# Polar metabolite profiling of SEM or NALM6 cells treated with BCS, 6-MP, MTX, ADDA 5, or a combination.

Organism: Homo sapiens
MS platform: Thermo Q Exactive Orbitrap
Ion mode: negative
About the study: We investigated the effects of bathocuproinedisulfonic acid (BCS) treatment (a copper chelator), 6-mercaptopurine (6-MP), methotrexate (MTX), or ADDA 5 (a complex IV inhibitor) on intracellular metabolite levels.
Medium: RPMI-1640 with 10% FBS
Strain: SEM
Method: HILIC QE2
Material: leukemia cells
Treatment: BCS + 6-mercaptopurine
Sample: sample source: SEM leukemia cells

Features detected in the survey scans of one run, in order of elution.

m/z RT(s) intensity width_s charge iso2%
146.047 433 1.1e6 6 - -
105.020 433 1.0e6 7 - -
71.014 433 9.0e5 6 - -
117.021 433 7.2e5 6 - -
83.014 433 6.9e5 6 - -
177.042 433 5.7e5 9 - -
172.026 433 5.7e5 13 - -
190.037 433 5.3e5 6 - -
142.016 433 5.1e5 13 - -
85.029 433 4.7e5 7 - -
133.016 433 3.6e5 6 - -
112.990 433 3.4e5 6 - -
288.975 433 3.2e5 8 - -
209.031 433 3.2e5 6 - -
187.026 433 2.9e5 12 - -
130.016 433 2.7e5 6 - -
116.037 433 2.6e5 6 - -
174.042 433 2.6e5 9 - -
74.025 433 2.4e5 7 - -
102.020 433 2.2e5 6 - -
155.048 435 2.1e5 9 - -
364.967 436 5.2e5 9 - -
365.010 436 4.3e5 10 - -
393.049 436 4.0e5 9 - -
407.064 436 3.7e5 9 - -
364.973 436 3.3e5 5 - -
505.002 436 3.2e5 10 - -
292.011 436 3.1e5 9 - -
447.059 436 2.9e5 6 - -
333.028 436 2.6e5 6 - -
417.049 436 2.4e5 9 - -
452.041 436 2.0e5 9 - -
229.987 436 2.7e6 3 1 9
350.976 436 1.8e6 3 1 10
122.993 436 1.0e6 6 - -
197.031 436 4.0e5 12 - -
493.065 438 5.8e5 6 1 -
377.053 438 2.2e5 9 - -
319.067 438 2.1e5 17 - -
373.022 438 2.0e5 9 - -
305.052 438 1.9e5 14 - -
304.068 438 2.3e6 7 1 -
518.963 438 2.2e6 7 1 12
431.095 438 1.4e6 10 1 4
241.021 438 8.4e5 6 1 4
377.033 438 5.8e5 7 - -
150.003 438 5.3e5 13 - -
256.047 438 4.6e5 7 - -
289.056 438 3.0e5 7 - -
263.041 438 2.5e5 12 - -
257.031 438 2.5e5 12 - -
394.944 439 3.0e5 10 - -
121.001 439 2.2e6 7 - -
99.009 441 2.6e6 4 - -
361.022 441 2.6e6 3 1 -
124.000 441 2.4e6 10 - -
275.021 441 1.8e6 3 1 -
233.031 441 1.7e6 6 - -
161.010 441 1.5e6 6 - -
152.997 441 1.3e6 9 - -
231.052 441 9.1e5 10 - -
113.037 441 8.8e5 13 - -
307.067 441 8.2e5 10 - -
360.026 441 7.0e5 3 - -
381.970 441 5.5e5 3 - -
213.982 441 5.3e5 7 - -
274.025 441 5.1e5 3 - -
245.031 441 3.9e5 6 - -
373.022 441 3.3e5 3 - -
337.013 441 3.1e5 9 - -
594.961 441 3.1e5 3 - -
123.058 441 2.8e5 16 - -
151.053 441 2.7e5 15 - -
334.990 441 2.7e5 6 - -
187.099 441 2.7e5 9 - -
390.048 441 2.5e5 7 - -
255.062 441 2.5e5 6 - -
108.005 441 2.4e5 9 - -
250.065 441 2.3e5 7 - -
229.036 441 2.1e5 11 - -
169.015 441 2.1e5 7 - -
321.985 441 2.0e5 8 - -
243.024 441 1.9e5 7 - -
111.010 442 2.0e6 7 - -
182.010 442 1.8e6 13 - -
87.009 442 1.6e6 6 - -
165.042 442 1.1e6 16 - -
141.021 442 1.0e6 9 - -
175.026 442 1.0e6 10 - -
167.006 442 7.4e5 24 - -
120.071 442 7.1e5 10 - -
163.026 442 6.4e5 6 - -
135.031 442 6.2e5 6 - -
83.014 442 6.0e5 6 - -
127.005 442 5.8e5 9 - -
154.982 442 5.5e5 9 - -
152.037 442 5.4e5 13 - -
283.264 442 5.1e5 9 - -
168.014 442 5.0e5 16 - -
121.031 442 4.1e5 6 - -
